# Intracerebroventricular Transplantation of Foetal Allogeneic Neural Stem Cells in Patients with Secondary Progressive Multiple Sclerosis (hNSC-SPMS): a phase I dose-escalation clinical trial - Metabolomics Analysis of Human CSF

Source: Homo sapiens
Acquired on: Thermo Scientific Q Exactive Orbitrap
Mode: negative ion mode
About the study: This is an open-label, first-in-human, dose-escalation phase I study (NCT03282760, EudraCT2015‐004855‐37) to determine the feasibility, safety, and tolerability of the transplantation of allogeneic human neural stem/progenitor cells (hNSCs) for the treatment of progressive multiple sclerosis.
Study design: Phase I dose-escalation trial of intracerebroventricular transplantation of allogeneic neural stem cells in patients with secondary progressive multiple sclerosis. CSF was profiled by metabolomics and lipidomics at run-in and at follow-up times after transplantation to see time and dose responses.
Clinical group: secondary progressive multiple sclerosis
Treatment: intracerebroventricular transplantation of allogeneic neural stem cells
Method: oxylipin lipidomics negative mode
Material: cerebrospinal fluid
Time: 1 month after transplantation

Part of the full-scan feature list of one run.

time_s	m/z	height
33	166.9319	3.7e4
33	200.0047	3.5e4
33	210.9498	3.4e4
33	266.8855	3.4e4
33	188.9887	3.0e4
33	271.9574	2.9e4
33	114.9873	3.0e5
33	500.9206	2.5e5
33	276.9141	1.9e5
33	278.9251	1.3e5
33	164.9437	1.2e5
33	516.8976	1.0e5
33	289.9495	9.0e4
33	361.8920	8.7e4
33	154.9827	7.5e4
33	391.8837	6.5e4
33	294.8802	6.2e4
33	369.9606	5.6e4
33	175.9680	4.9e4
33	378.9076	4.8e4
33	308.8863	4.5e4
33	273.9113	4.3e4
33	309.9048	4.0e4
33	400.9379	3.9e4
33	423.8852	3.7e4
33	302.9142	3.5e4
33	255.1353	3.5e4
33	318.9828	3.3e4
33	299.0117	3.2e4
33	300.0057	3.0e4
34	284.9956	2.5e5
34	384.9606	2.1e5
34	358.9449	2.1e5
34	389.8870	2.1e5
34	502.9180	1.7e5
34	472.9251	1.7e5
34	278.9154	1.5e5
34	474.9229	1.2e5
34	256.9642	1.1e5
34	234.9351	1.0e5
34	359.9459	1.0e5
34	385.9620	9.6e4
34	473.9263	9.5e4
34	184.9028	8.6e4
34	398.9761	8.1e4
34	503.8677	7.3e4
34	102.9874	7.1e4
34	390.9339	6.9e4
34	173.0298	6.9e4
34	498.9410	6.6e4
34	422.8870	6.2e4
34	236.9326	5.7e4
34	279.9119	5.6e4
34	428.9164	5.5e4
34	313.9221	5.4e4
34	330.9756	5.4e4
34	265.8776	4.7e4
34	310.9862	4.5e4
34	229.0204	4.5e4
34	344.8883	3.8e4
34	217.9695	3.6e4
34	280.9224	3.6e4
34	257.9775	3.5e4
34	616.8986	3.4e4
34	241.9644	3.4e4
34	218.9664	3.3e4
34	290.9504	3.3e4
34	219.8454	3.0e4
34	322.9417	2.9e5
34	307.9074	1.9e5
34	120.9536	1.5e5
34	501.9216	1.4e5
34	276.9542	1.4e5
34	216.9690	1.2e5
34	231.9162	1.1e5
34	155.9780	1.0e5
34	360.9418	1.0e5
34	277.9038	9.8e4
34	139.9830	8.7e4
34	421.8884	8.5e4
34	269.9597	7.7e4
34	426.9192	7.4e4
34	243.9800	7.3e4
34	458.8698	6.8e4
34	376.9103	6.7e4
34	331.0014	5.6e4
34	427.9201	5.3e4
34	260.9510	4.5e4
34	230.9088	4.2e4
34	143.0191	4.1e4
34	287.9698	4.0e4
34	176.0922	3.9e4
34	531.0888	3.6e4
34	392.8956	3.1e4
34	258.9617	3.0e4
34	214.9532	2.9e4
34	494.9055	2.9e4
34	217.0202	1.4e5
34	428.9300	7.4e4
34	253.9645	7.2e4
